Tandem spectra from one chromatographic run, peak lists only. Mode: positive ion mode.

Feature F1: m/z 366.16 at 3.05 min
# m/z	Rel. Int. [%]
276.213	3
286.052	3
292.062	3
294.093	4
302.126	4
303.009	6
304.094	8
305.157	5
306.110	9
307.148	3
308.097	4
320.136	15
321.139	9
322.128	18
323.138	6
330.113	11
331.009	6
337.162	3
338.167	6
347.108	18
348.141	100
349.051	33

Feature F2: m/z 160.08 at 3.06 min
# m/z	Rel. Int. [%]
72.069	2
75.026	2
84.959	2
87.093	2
98.002	6
99.979	16
100.958	3
101.941	4
110.024	9
112.918	5
114.013	100
114.900	3
115.984	3
118.846	10
128.008	17
131.144	2
131.929	6
135.969	3
141.997	68
143.107	6
145.100	5
158.033	1

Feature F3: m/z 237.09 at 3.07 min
# m/z	Rel. Int. [%]
138.062	6
149.017	3
150.994	4
162.984	2
163.997	4
165.034	5
175.111	2
177.039	12
178.143	7
179.212	2
181.005	4
191.004	9
192.053	4
192.970	19
194.070	2
194.959	7
201.014	2
206.917	2
209.194	8
219.090	100
220.151	15
227.924	3

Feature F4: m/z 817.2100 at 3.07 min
# m/z	Rel. Int. [%]
517.038	12
571.176	11
604.387	25
635.799	13
676.158	14
684.017	12
710.375	18
736.187	13
736.973	14
743.728	15
755.255	10
759.748	14
781.135	17
781.908	17
786.379	15
794.701	12
795.852	19
798.208	21
798.727	35
799.251	100
799.968	14
807.661	14

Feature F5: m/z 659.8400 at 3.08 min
# m/z	Rel. Int. [%]
472.565	9
561.160	12
579.099	8
580.199	8
595.976	8
597.225	7
598.030	9
599.227	10
600.200	8
613.270	14
614.190	8
615.132	28
616.017	17
623.245	15
624.052	15
624.993	15
632.546	7
640.761	14
641.268	100
642.123	97
643.159	18
651.024	7

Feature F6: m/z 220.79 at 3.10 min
# m/z	Rel. Int. [%]
136.037	4
139.062	10
152.921	4
160.096	4
160.897	10
162.068	5
162.971	4
164.013	7
165.064	5
174.002	17
174.938	16
176.066	16
176.969	15
178.096	24
179.019	19
189.099	6
191.051	4
192.076	18
193.055	18
202.019	60
203.038	100
203.991	13

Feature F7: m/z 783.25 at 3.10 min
# m/z	Rel. Int. [%]
352.306	9
353.224	12
391.116	9
397.188	11
407.260	8
567.746	12
621.043	9
622.857	12
700.544	11
719.120	10
738.926	33
739.593	13
747.364	17
747.974	9
752.635	11
761.362	16
763.285	10
763.796	9
764.502	27
765.185	100
766.393	11
773.865	11

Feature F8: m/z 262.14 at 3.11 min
# m/z	Rel. Int. [%]
147.927	6
162.126	5
172.065	6
174.056	6
176.060	5
190.123	5
192.148	5
198.184	5
200.123	5
202.076	9
203.053	8
204.107	6
216.133	17
217.059	13
218.055	26
219.130	8
220.039	14
226.052	6
234.055	13
243.135	6
244.116	100
245.025	32

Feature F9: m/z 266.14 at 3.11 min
# m/z	Rel. Int. [%]
152.074	3
161.925	4
166.112	12
176.093	3
178.014	3
192.006	3
194.012	9
202.131	3
204.133	7
205.981	9
207.976	5
220.112	22
221.101	4
222.140	14
223.152	3
223.998	4
230.165	7
231.097	3
234.167	5
238.063	6
248.095	100
249.109	13

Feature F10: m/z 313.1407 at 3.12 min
# m/z	Rel. Int. [%]
180.983	2
209.220	2
223.099	2
224.112	2
232.913	2
234.209	2
238.968	2
249.054	3
251.083	4
252.134	2
253.036	6
254.161	4
267.035	14
268.036	4
269.054	9
271.092	3
277.061	9
278.015	4
285.188	4
295.026	100
296.082	18
303.728	2

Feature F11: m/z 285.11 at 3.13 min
# m/z	Rel. Int. [%]
199.011	5
211.213	4
220.137	5
221.081	7
222.090	8
223.079	10
224.058	21
225.048	19
226.087	7
238.131	11
239.046	29
240.113	9
241.126	14
242.117	9
243.163	4
249.114	20
253.021	7
257.195	9
266.148	36
267.017	100
268.100	27
275.740	5

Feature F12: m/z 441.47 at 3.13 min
# m/z	Rel. Int. [%]
295.321	2
361.165	3
362.152	3
377.050	5
378.189	3
379.139	7
380.149	6
381.054	3
382.175	3
387.111	2
395.145	13
396.040	8
397.215	13
398.211	8
405.108	15
406.137	9
409.253	2
413.059	3
414.243	2
423.108	100
424.038	51
432.342	2

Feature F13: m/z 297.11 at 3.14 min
# m/z	Rel. Int. [%]
196.076	3
207.102	3
208.082	3
209.178	3
233.200	5
234.220	3
235.058	11
236.056	12
237.089	7
238.165	6
250.099	8
251.079	18
252.101	12
253.157	13
260.009	4
261.037	12
261.966	4
268.097	4
269.029	7
278.098	43
279.052	100
280.064	12

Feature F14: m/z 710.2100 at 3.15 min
# m/z	Rel. Int. [%]
220.116	4
324.039	6
357.877	7
424.064	7
488.365	5
490.193	5
490.793	6
534.189	24
622.183	10
630.095	7
638.080	5
650.534	7
652.248	4
657.344	8
666.369	21
670.506	7
674.210	16
678.478	7
691.130	11
692.072	100
692.892	17
693.398	9

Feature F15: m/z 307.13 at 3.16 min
# m/z	Rel. Int. [%]
176.975	4
178.113	8
217.144	3
226.126	4
243.182	5
244.231	4
245.114	16
246.150	6
247.091	7
248.153	7
260.206	3
261.073	13
262.069	7
263.129	23
264.048	5
271.061	11
272.165	3
277.162	3
279.057	4
288.167	22
289.072	100
290.153	25

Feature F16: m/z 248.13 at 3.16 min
# m/z	Rel. Int. [%]
137.035	8
162.152	3
176.070	4
184.177	4
186.088	5
188.084	14
189.143	3
192.095	5
202.030	22
203.104	11
204.058	24
205.060	3
205.999	17
212.119	8
216.093	6
218.164	6
219.112	5
220.216	13
229.209	4
230.079	100
230.999	20
233.079	9

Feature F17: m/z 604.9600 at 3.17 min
# m/z	Rel. Int. [%]
362.297	5
443.184	5
514.964	6
517.399	7
520.243	4
522.327	4
525.132	6
526.138	6
542.157	12
543.084	10
550.932	10
558.278	6
559.218	12
560.256	30
561.197	18
568.001	4
568.748	28
569.575	4
576.292	4
586.051	90
587.021	100
588.086	26

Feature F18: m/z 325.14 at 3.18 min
# m/z	Rel. Int. [%]
212.100	2
235.267	2
250.981	2
261.168	3
263.155	6
264.133	4
265.109	8
266.115	3
267.158	3
268.144	37
269.112	23
279.159	13
280.092	5
281.130	12
283.139	2
289.040	9
290.084	4
293.259	4
295.247	3
297.070	5
307.036	100
308.102	20

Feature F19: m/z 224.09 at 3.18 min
# m/z	Rel. Int. [%]
136.090	3
138.082	4
161.971	7
163.126	3
164.111	9
164.959	4
165.889	5
168.039	5
177.015	15
178.041	16
179.001	7
180.010	11
181.074	3
182.016	6
188.052	3
192.083	3
194.078	5
195.105	3
196.088	6
205.057	35
206.045	100
207.034	14

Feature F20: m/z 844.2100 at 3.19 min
# m/z	Rel. Int. [%]
278.273	11
282.236	10
315.090	11
318.189	10
357.305	18
398.804	22
405.178	11
430.229	19
511.329	11
592.410	11
593.329	12
595.001	25
612.137	15
682.385	16
712.006	18
757.723	14
783.353	21
800.024	15
805.982	15
821.300	13
826.028	100
827.418	15

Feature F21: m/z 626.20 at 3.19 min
# m/z	Rel. Int. [%]
351.299	3
396.017	4
453.151	3
458.348	5
458.918	3
521.213	4
546.052	6
547.215	3
562.166	3
564.116	6
565.117	4
580.244	15
581.285	12
582.215	21
583.127	8
590.091	9
590.875	4
607.140	10
607.664	9
608.191	100
609.073	17
617.329	4

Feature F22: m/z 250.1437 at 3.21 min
# m/z	Rel. Int. [%]
160.010	1
164.073	2
168.994	18
175.940	2
188.112	2
189.105	2
190.045	5
191.186	2
192.015	2
201.066	12
204.085	8
205.081	2
206.077	12
207.016	2
208.160	2
214.118	1
217.985	3
221.985	3
230.161	3
231.122	2
232.083	100
233.062	9

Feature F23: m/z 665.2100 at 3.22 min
# m/z	Rel. Int. [%]
267.229	6
325.310	6
479.212	6
487.139	6
524.795	8
560.249	5
583.589	11
593.947	9
601.099	7
602.962	9
611.010	10
620.315	12
621.060	19
628.969	15
629.502	6
634.391	8
637.033	7
646.055	16
647.044	100
647.696	20
648.310	26
648.937	6

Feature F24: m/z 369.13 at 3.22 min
# m/z	Rel. Int. [%]
262.089	1
263.060	1
278.183	2
284.068	2
289.214	1
305.078	3
306.090	4
307.167	5
308.173	3
309.190	4
322.185	3
323.158	10
324.098	7
325.163	10
326.197	3
332.191	2
332.991	10
334.109	3
341.132	3
350.131	16
351.056	100
352.097	20

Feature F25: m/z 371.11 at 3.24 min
# m/z	Rel. Int. [%]
289.153	3
297.962	2
299.251	2
307.149	4
308.154	4
309.238	5
310.252	4
311.203	5
312.101	3
317.145	2
324.126	5
325.062	12
326.045	7
327.074	13
334.096	5
335.034	11
336.091	4
342.253	4
343.148	3
352.173	33
353.036	100
354.067	24

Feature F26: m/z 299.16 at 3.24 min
# m/z	Rel. Int. [%]
180.035	3
195.113	4
224.066	3
227.103	4
235.086	5
236.074	4
237.059	4
238.118	6
239.145	6
240.115	4
252.146	4
253.073	20
254.052	7
255.162	10
256.020	5
262.153	3
263.038	12
263.933	4
271.226	4
280.208	19
281.038	100
282.072	17

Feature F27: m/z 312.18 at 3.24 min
# m/z	Rel. Int. [%]
152.056	2
208.175	2
223.151	2
224.223	2
232.019	2
238.101	3
239.995	3
248.048	3
248.953	2
250.151	7
252.063	11
253.078	3
253.839	2
266.151	14
267.125	4
268.173	15
269.054	3
276.110	10
276.967	3
284.087	5
294.079	100
294.961	24

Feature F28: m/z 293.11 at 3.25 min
# m/z	Rel. Int. [%]
189.169	4
204.065	4
205.115	4
221.142	4
229.114	4
230.125	4
231.051	7
232.076	6
233.131	9
234.058	6
246.097	8
247.094	21
248.048	17
249.088	22
250.195	5
256.928	11
261.022	4
263.060	5
265.122	7
274.167	38
275.099	100
276.139	21

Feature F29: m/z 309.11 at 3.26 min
# m/z	Rel. Int. [%]
180.077	3
219.013	3
221.079	3
222.042	3
235.030	3
244.102	3
246.076	5
246.957	5
248.100	7
249.095	4
250.122	3
262.072	5
263.073	12
264.106	12
265.104	15
273.135	12
277.119	3
280.190	3
281.102	4
290.118	30
291.085	100
292.097	16

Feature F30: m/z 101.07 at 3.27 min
# m/z	Rel. Int. [%]
55.959	12
58.941	93
71.884	10
72.886	30
73.924	100
83.902	67
86.079	5

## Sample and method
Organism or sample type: Spheciospongia vesparium
Instrument: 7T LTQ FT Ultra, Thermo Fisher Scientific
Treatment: inhalant reef water
Material: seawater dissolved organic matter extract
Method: reverse phase LC, positive ESI, FT-ICR
Setting: near-shore hard bottom reef
Study: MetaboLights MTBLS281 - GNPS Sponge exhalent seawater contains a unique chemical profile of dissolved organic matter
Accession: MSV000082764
